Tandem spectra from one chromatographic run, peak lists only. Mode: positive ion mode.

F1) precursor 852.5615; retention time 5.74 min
{"m_z": [852.553, 793.480, 669.483, 794.558, 834.604, 647.506, 69.046, 184.072, 834.573], "abundance": [999, 103, 100, 14, 9, 9, 8, 7, 6]}

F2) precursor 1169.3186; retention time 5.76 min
{"m_z": [1169.316, 756.553, 780.550, 778.533, 779.540, 781.559, 757.559, 802.516, 802.552, 803.527, 778.021, 725.549, 801.553, 777.532, 803.556, 775.580, 725.577, 852.548, 782.581, 745.444, 830.557, 184.070, 781.602, 757.523, 703.579, 804.551, 777.033, 739.575], "abundance": [999, 691, 523, 451, 307, 236, 212, 141, 103, 88, 85, 82, 80, 74, 72, 66, 63, 51, 48, 47, 47, 45, 41, 40, 37, 37, 36, 35]}

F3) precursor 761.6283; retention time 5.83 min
{"m_z": [703.575, 184.073], "abundance": [999, 214]}

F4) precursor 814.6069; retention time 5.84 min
{"m_z": [756.555, 814.605, 184.073], "abundance": [999, 299, 111]}

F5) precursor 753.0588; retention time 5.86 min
{"m_z": [725.554, 703.574, 184.073, 753.054, 666.484, 743.460, 619.475, 704.579, 726.567, 542.479, 542.499, 726.540], "abundance": [999, 800, 405, 233, 213, 106, 106, 101, 95, 76, 66, 42]}

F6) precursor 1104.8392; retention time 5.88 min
{"m_z": [703.576, 725.553, 1104.841, 726.561, 704.580, 184.073, 666.485, 802.526, 804.554, 803.525, 780.553, 782.558, 727.548], "abundance": [999, 859, 439, 348, 300, 173, 113, 96, 66, 51, 50, 45, 44]}

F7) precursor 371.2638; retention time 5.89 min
{"m_z": [371.264, 362.259, 162.947, 264.271, 362.762, 222.020, 136.934, 354.365, 252.152, 362.284, 118.917, 129.052], "abundance": [999, 348, 320, 180, 157, 151, 71, 63, 39, 35, 33, 28]}

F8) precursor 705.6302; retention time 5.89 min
{"m_z": [184.073, 185.076, 186.078, 687.571, 703.325, 125.000], "abundance": [999, 603, 340, 128, 72, 51]}

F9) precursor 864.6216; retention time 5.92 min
{"m_z": [806.569, 864.629, 846.620, 522.514, 521.512, 520.507, 184.073, 264.269, 265.272, 540.527], "abundance": [999, 711, 528, 246, 158, 99, 89, 49, 43, 40]}

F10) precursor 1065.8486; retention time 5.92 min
{"m_z": [703.573, 725.556, 1065.847, 704.582, 184.072, 666.480, 726.564], "abundance": [999, 572, 289, 150, 123, 91, 90]}

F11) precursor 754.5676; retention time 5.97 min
{"m_z": [184.073, 725.553, 703.568, 704.574, 726.549, 726.573, 695.462, 751.584, 571.467, 666.500, 729.582, 667.474, 745.487, 549.500, 542.488, 666.477, 727.570, 706.526, 719.459, 622.486, 728.516, 571.498, 751.552, 730.520, 146.979, 737.589, 729.626, 707.571], "abundance": [999, 812, 719, 430, 428, 393, 362, 189, 188, 170, 161, 156, 155, 144, 132, 129, 120, 119, 114, 111, 110, 108, 100, 99, 88, 88, 88, 81]}

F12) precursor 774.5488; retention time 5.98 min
{"m_z": [766.534, 744.555, 716.570, 184.073, 745.474, 767.529, 621.495, 715.475, 707.456, 772.083, 745.552, 745.512, 766.594, 502.337, 757.577, 756.557, 768.520, 767.570, 757.553, 185.075, 561.497], "abundance": [999, 890, 730, 514, 188, 104, 103, 95, 95, 80, 80, 75, 73, 63, 62, 62, 52, 42, 41, 41, 40]}

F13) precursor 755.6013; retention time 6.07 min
{"m_z": [696.467, 572.475, 550.490, 571.471, 695.463, 146.982, 184.074, 753.134], "abundance": [999, 596, 220, 123, 109, 100, 85, 57]}

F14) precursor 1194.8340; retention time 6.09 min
{"m_z": [1194.827, 828.552, 829.555, 754.535, 755.539, 769.483, 830.556, 645.486, 770.488], "abundance": [999, 699, 432, 322, 152, 70, 68, 39, 35]}

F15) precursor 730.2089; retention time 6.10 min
{"m_z": [184.073, 185.076, 712.586], "abundance": [999, 144, 51]}

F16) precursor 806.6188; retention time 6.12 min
{"m_z": [184.073, 803.999, 125.000, 496.340, 184.857, 185.066, 184.963, 185.168, 86.098, 550.330], "abundance": [999, 309, 99, 82, 76, 63, 51, 49, 45, 43]}

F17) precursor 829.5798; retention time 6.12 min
{"m_z": [770.482, 646.489, 645.484, 769.475, 624.508, 771.573], "abundance": [999, 739, 136, 119, 85, 46]}

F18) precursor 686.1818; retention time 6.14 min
{"m_z": [686.178, 355.072, 371.101, 281.051, 429.092, 297.082, 391.289, 223.064, 266.998, 149.025, 341.018, 279.161, 373.083, 207.034, 669.130], "abundance": [999, 718, 503, 225, 123, 117, 114, 112, 75, 53, 43, 37, 37, 36, 29]}

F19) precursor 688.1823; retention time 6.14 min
{"m_z": [688.181, 373.101, 357.070, 355.072, 371.103, 356.069, 281.049, 372.104, 283.051, 431.095, 547.527, 297.086, 671.142, 529.507, 269.004, 299.080, 223.065, 267.002, 207.033, 298.072, 282.054, 430.082, 429.083, 343.018, 225.059, 184.074, 268.000, 547.485], "abundance": [999, 311, 311, 301, 148, 121, 113, 105, 102, 92, 80, 71, 66, 65, 56, 52, 50, 46, 45, 41, 39, 37, 33, 31, 29, 28, 26, 25]}

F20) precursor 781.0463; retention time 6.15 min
{"m_z": [184.073, 781.055, 754.531, 732.542, 755.540, 733.552, 732.573, 597.477, 755.567, 695.464, 722.500, 721.476, 754.576, 733.577, 598.483, 645.474, 721.446, 576.517, 769.452, 722.458, 572.476, 779.073, 778.120, 623.505, 571.468, 769.502, 745.624, 185.076], "abundance": [999, 924, 762, 549, 469, 411, 377, 236, 190, 188, 185, 177, 176, 164, 139, 131, 96, 91, 76, 70, 68, 66, 66, 59, 57, 53, 52, 52]}

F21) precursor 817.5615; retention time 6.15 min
{"m_z": [806.572, 807.570, 184.074, 759.572, 769.476, 645.487, 808.579], "abundance": [999, 193, 190, 178, 164, 103, 51]}

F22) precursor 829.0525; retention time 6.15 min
{"m_z": [770.483, 646.487, 645.485, 769.477, 829.056, 624.505, 771.573, 770.567, 623.507, 146.981], "abundance": [999, 780, 575, 545, 110, 85, 64, 50, 50, 44]}

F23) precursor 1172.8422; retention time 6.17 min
{"m_z": [1172.839, 782.563, 804.553, 758.570, 806.566, 780.549, 781.554, 805.552, 783.572, 759.570, 805.577, 807.575, 184.074, 828.565, 745.488, 780.584, 808.576, 739.606, 829.568, 732.550], "abundance": [999, 505, 363, 241, 214, 213, 158, 131, 128, 100, 52, 51, 51, 50, 45, 32, 26, 25, 22, 21]}

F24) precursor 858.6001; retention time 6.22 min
{"m_z": [858.593, 758.568, 184.073, 759.575, 673.464], "abundance": [999, 323, 133, 32, 29]}

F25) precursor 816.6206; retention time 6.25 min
{"m_z": [758.570, 816.619, 184.073], "abundance": [999, 259, 120]}

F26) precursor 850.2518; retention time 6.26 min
{"m_z": [850.251, 355.070, 371.101, 445.121, 815.214, 429.090, 341.019, 281.052, 503.108, 519.135, 266.999, 297.083, 223.065, 577.127], "abundance": [999, 335, 255, 170, 129, 127, 85, 76, 44, 29, 29, 28, 28, 24]}

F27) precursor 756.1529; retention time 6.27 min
{"m_z": [184.074, 185.078], "abundance": [999, 85]}

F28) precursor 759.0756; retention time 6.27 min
{"m_z": [184.073, 185.075, 125.000, 756.153, 86.098, 496.339, 184.962, 757.151], "abundance": [999, 155, 120, 64, 53, 46, 45, 45]}

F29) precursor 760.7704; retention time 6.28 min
{"m_z": [184.073, 185.076, 186.077, 758.152, 125.000], "abundance": [999, 597, 378, 145, 82]}

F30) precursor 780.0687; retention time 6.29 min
{"m_z": [721.478, 597.486, 759.571, 758.566, 760.577, 184.073, 575.503, 146.982], "abundance": [999, 771, 573, 446, 288, 283, 194, 83]}

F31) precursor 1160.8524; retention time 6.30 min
{"m_z": [780.551, 1160.835, 758.570, 781.553, 804.552, 782.567, 759.570, 805.557, 783.574, 184.074, 721.475, 722.488, 806.560], "abundance": [999, 666, 662, 626, 490, 427, 376, 290, 161, 114, 74, 53, 47]}

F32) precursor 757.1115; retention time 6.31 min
{"m_z": [184.073, 185.077, 186.078], "abundance": [999, 118, 42]}

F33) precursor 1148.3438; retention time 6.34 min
{"m_z": [780.550, 758.569, 1148.334, 781.555, 759.573, 721.481, 184.073, 597.486], "abundance": [999, 782, 230, 144, 121, 67, 64, 46]}

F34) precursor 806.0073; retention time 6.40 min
{"m_z": [747.493, 785.587, 784.586, 623.501, 184.073, 786.595, 601.522, 146.981, 803.984], "abundance": [999, 893, 659, 631, 512, 301, 155, 62, 42]}

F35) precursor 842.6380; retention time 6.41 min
{"m_z": [784.586, 842.632, 184.073], "abundance": [999, 337, 102]}

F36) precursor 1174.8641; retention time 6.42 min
{"m_z": [784.585, 806.566, 785.585, 1174.852, 807.570, 780.550, 758.565, 781.552, 746.569, 184.073, 759.578, 747.571, 759.552, 808.586], "abundance": [999, 547, 388, 385, 350, 268, 174, 155, 119, 80, 68, 57, 42, 40]}

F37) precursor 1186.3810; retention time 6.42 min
{"m_z": [806.569, 784.581, 780.541, 808.583, 807.557, 830.567, 785.589, 746.565, 804.545, 758.578, 781.562, 184.071, 758.540, 782.571, 807.594, 804.574, 784.636, 808.547, 780.578, 747.505, 623.502, 796.585, 624.516, 808.607, 759.567, 782.545, 768.560, 831.554], "abundance": [999, 757, 353, 324, 264, 248, 182, 175, 157, 156, 138, 119, 119, 115, 113, 105, 102, 90, 79, 76, 72, 67, 61, 58, 58, 55, 46, 42]}

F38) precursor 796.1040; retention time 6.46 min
{"m_z": [184.073, 785.589, 784.585, 747.491, 623.501, 748.497, 786.599, 624.506], "abundance": [999, 641, 626, 84, 74, 74, 68, 59]}

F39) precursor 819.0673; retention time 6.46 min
{"m_z": [184.073, 785.592, 806.566, 807.572, 784.586, 819.064, 786.604, 808.589, 811.596, 185.076, 760.492, 810.580, 747.501, 759.501, 761.575, 808.615, 812.596, 809.600, 636.498, 771.500, 810.608, 635.514], "abundance": [999, 394, 341, 324, 231, 224, 116, 102, 82, 81, 72, 70, 65, 63, 57, 56, 54, 52, 50, 47, 45, 43]}

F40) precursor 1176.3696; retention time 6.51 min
{"m_z": [784.582, 785.593, 1176.358, 184.073, 766.576], "abundance": [999, 158, 114, 47, 46]}

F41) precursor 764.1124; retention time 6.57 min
{"m_z": [579.534, 705.481], "abundance": [999, 310]}

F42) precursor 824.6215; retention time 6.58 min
{"m_z": [824.611, 766.571, 184.073], "abundance": [999, 501, 140]}

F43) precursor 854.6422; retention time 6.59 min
{"m_z": [796.582, 854.639, 767.569, 184.074], "abundance": [999, 488, 102, 99]}

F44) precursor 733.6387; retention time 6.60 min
{"m_z": [184.074, 185.076, 186.077, 715.598], "abundance": [999, 333, 143, 54]}

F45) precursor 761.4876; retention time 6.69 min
{"m_z": [184.072, 185.074, 759.161, 125.000, 184.856, 497.342, 184.961, 86.097, 496.338], "abundance": [999, 404, 246, 106, 72, 57, 55, 45, 44]}

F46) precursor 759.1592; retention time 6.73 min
{"m_z": [184.074, 185.077, 186.078], "abundance": [999, 215, 56]}

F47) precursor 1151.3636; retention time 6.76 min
{"m_z": [760.586, 782.564, 1151.367, 783.566, 761.583, 723.490, 184.074, 761.622], "abundance": [999, 948, 411, 158, 134, 105, 69, 52]}

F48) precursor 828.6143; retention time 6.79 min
{"m_z": [828.611, 184.073, 770.597, 825.964], "abundance": [999, 118, 101, 5]}

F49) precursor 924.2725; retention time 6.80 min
{"m_z": [924.269, 371.101, 355.070, 429.088, 445.120, 889.233, 341.018, 281.051, 519.136, 503.106, 266.999, 297.082, 223.062, 651.146, 415.037, 221.084], "abundance": [999, 352, 337, 303, 221, 211, 111, 83, 52, 51, 35, 31, 31, 19, 16, 16]}

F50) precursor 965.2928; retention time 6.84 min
{"m_z": [786.597, 965.307, 810.634, 810.579, 786.620, 184.067, 811.621], "abundance": [999, 967, 606, 420, 138, 133, 70]}

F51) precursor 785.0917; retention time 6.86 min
{"m_z": [184.074, 185.077], "abundance": [999, 144]}

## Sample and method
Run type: pooled QC
Dataset: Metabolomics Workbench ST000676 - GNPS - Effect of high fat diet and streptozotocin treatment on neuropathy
